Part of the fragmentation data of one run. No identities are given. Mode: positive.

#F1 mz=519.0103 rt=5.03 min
[507.499, 100]
[498.504, 36]
[507.993, 33]
[510.009, 22]
[517.275, 20]
[516.338, 18]
[115.080, 16]
[508.493, 14]
[480.345, 13]
[453.967, 13]
[358.089, 12]
[320.885, 12]
[147.102, 12]
[497.302, 12]
[367.235, 12]
[289.163, 11]
[489.502, 11]
[433.475, 11]
[243.094, 11]
[400.883, 10]
[103.077, 10]
[312.168, 10]
[506.331, 10]
[399.366, 10]
[492.948, 9]
[448.140, 9]
[160.085, 9]
[360.391, 9]
[430.822, 9]
[313.815, 9]
[362.926, 8]
[435.154, 8]
[462.803, 8]
[487.838, 8]
[353.088, 8]
[135.042, 8]

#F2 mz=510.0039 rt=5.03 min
[507.495, 100]
[508.000, 29]
[498.990, 26]
[492.804, 23]
[445.320, 20]
[508.495, 19]
[491.808, 16]
[498.489, 16]
[185.941, 15]
[103.075, 14]
[321.678, 14]
[142.098, 14]
[347.232, 13]
[464.510, 13]
[117.089, 13]
[418.280, 13]
[424.809, 12]
[164.105, 12]
[235.148, 12]
[328.967, 12]
[508.341, 12]
[463.008, 12]
[416.232, 11]
[464.867, 11]
[321.925, 11]
[326.196, 11]
[211.070, 11]
[275.149, 11]
[370.996, 11]
[377.890, 11]
[472.801, 11]
[391.290, 10]
[452.357, 10]
[283.208, 10]

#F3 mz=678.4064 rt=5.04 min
[370.249, 100]
[369.249, 70]
[521.288, 60]
[147.102, 59]
[303.089, 56]
[559.735, 43]
[463.072, 42]
[422.826, 42]
[204.062, 41]
[527.418, 38]
[493.048, 38]
[568.772, 37]
[497.366, 37]
[87.102, 35]
[175.038, 35]
[127.075, 35]
[492.093, 35]
[653.698, 33]
[522.618, 32]
[347.768, 32]
[523.297, 31]
[362.881, 30]
[219.101, 30]
[546.201, 30]
[530.216, 30]
[177.119, 29]
[117.092, 28]
[139.041, 28]
[676.387, 28]
[103.073, 27]
[435.247, 27]
[391.157, 27]
[299.079, 27]
[331.058, 27]
[161.124, 26]
[456.270, 26]

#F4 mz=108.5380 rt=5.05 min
[99.533, 100]
[98.511, 52]
[91.029, 34]
[106.542, 28]
[88.021, 27]
[90.526, 24]
[87.004, 20]
[97.519, 17]
[108.534, 8]
[89.504, 3]

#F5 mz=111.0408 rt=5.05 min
[97.030, 100]
[79.019, 66]
[99.012, 50]
[88.019, 42]
[101.099, 33]

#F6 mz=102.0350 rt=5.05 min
[88.024, 100]
[84.961, 71]
[97.027, 28]
[90.019, 18]
[88.060, 14]
[100.036, 11]
[91.935, 5]

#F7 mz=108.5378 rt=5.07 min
[88.024, 100]
[79.018, 71]
[96.009, 58]
[97.028, 22]

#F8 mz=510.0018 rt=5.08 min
[507.495, 100]
[498.485, 40]
[103.076, 38]
[433.255, 24]
[508.031, 21]
[165.100, 21]
[173.101, 21]
[147.101, 20]
[383.263, 19]
[265.102, 18]
[395.480, 18]
[444.237, 18]
[444.848, 18]
[421.505, 18]
[490.849, 18]
[507.994, 18]
[489.977, 17]
[442.491, 17]
[462.018, 17]
[498.994, 17]
[350.873, 16]
[370.774, 16]
[437.776, 16]
[449.452, 16]
[431.271, 15]
[299.196, 15]
[302.215, 15]
[283.206, 15]
[453.783, 14]
[307.213, 14]

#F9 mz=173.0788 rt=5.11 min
[173.077, 100]
[124.972, 27]
[156.965, 13]
[115.006, 10]
[115.970, 8]
[133.982, 4]

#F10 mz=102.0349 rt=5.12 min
[88.023, 100]
[97.030, 72]
[84.960, 32]
[79.022, 21]

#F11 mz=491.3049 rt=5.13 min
[491.304, 100]
[488.792, 32]
[426.831, 32]
[320.910, 29]
[461.487, 25]
[216.982, 25]
[267.844, 23]
[167.100, 23]
[481.315, 23]
[424.440, 22]
[450.856, 22]
[249.107, 22]
[241.938, 21]
[398.858, 21]
[306.928, 20]
[147.104, 20]
[172.151, 20]
[245.072, 18]
[458.845, 17]
[111.044, 17]
[245.137, 17]
[320.848, 16]
[213.089, 16]
[402.264, 16]
[469.189, 16]
[416.930, 16]
[488.282, 15]
[314.074, 15]
[481.844, 15]
[451.878, 15]
[420.995, 15]
[348.781, 15]
[281.078, 14]
[448.852, 14]
[389.851, 12]
[337.212, 12]

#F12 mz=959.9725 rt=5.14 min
[959.966, 100]
[858.330, 10]
[419.789, 8]
[602.107, 7]
[405.085, 7]
[890.569, 7]
[957.893, 6]
[337.102, 6]
[689.638, 6]
[870.627, 5]
[336.231, 5]
[464.242, 5]
[762.415, 5]
[884.124, 5]
[740.710, 5]
[858.946, 5]
[859.644, 4]
[604.287, 4]
[819.298, 4]
[921.993, 4]
[765.503, 3]
[647.319, 3]
[950.099, 3]
[801.653, 2]
[847.050, 2]

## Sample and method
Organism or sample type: Homo sapiens
MS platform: maXis
Study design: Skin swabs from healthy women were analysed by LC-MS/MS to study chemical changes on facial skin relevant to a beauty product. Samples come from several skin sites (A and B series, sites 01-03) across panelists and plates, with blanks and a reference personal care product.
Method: C18 reverse phase, ESI positive, maXis
Clinical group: healthy
Extract: ethanol-water 1:1
Material: facial skin swab
Study: Shiseido skin samples
